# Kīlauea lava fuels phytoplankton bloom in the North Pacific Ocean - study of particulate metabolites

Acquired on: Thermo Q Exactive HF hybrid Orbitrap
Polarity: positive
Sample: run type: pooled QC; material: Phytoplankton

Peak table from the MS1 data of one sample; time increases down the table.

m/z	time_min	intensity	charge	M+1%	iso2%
181.0853	1.75	4.3e4	-	-	-
180.5746	1.75	4.1e4	-	-	-
159.9649	1.75	5.3e4	-	-	-
114.0737	1.76	4.7e5	-	-	-
223.0966	1.76	1.7e5	-	-	-
281.1497	1.76	8.6e4	-	-	-
328.1603	1.76	4.1e4	-	-	-
215.1254	1.77	5.4e5	1	10	-
134.0636	1.77	1.2e5	-	-	-
193.1436	1.77	1.1e5	-	-	-
238.2013	1.77	5.3e4	-	-	-
115.0756	1.77	9.6e4	-	-	-
167.0695	1.77	4.9e4	-	-	-
270.1337	1.78	1.5e5	-	-	-
151.9786	1.79	3.9e4	-	-	-
99.0141	1.79	1.0e5	-	-	-
295.1290	1.80	1.3e5	-	-	-
115.0757	1.80	1.0e5	-	-	-
180.5744	1.80	4.4e4	-	-	-
200.9912	1.81	4.4e4	-	-	-
99.5127	1.82	2.3e5	-	-	-
216.0951	1.82	1.2e5	-	-	-
148.5225	1.82	4.7e4	-	-	-
141.9836	1.83	8.7e4	-	-	-
284.1493	1.83	5.5e4	-	-	-
171.1015	1.85	8.6e4	-	-	-
142.9963	1.85	5.3e4	-	-	-
195.1017	1.85	5.2e4	-	-	-
94.5461	1.85	1.8e5	-	-	-
255.0111	1.85	6.7e4	-	-	-
172.9964	1.85	4.1e4	-	-	-
138.9065	1.85	4.0e4	-	-	-
298.0421	1.86	4.5e4	-	-	-
354.0889	1.86	4.1e4	-	-	-
139.9633	1.86	4.1e4	-	-	-
176.5538	1.86	2.5e5	-	-	-
354.0333	1.86	6.2e4	-	-	-
180.5748	1.86	5.2e4	-	-	-
200.9911	1.86	4.1e4	-	-	-
181.0857	1.86	3.9e4	-	-	-
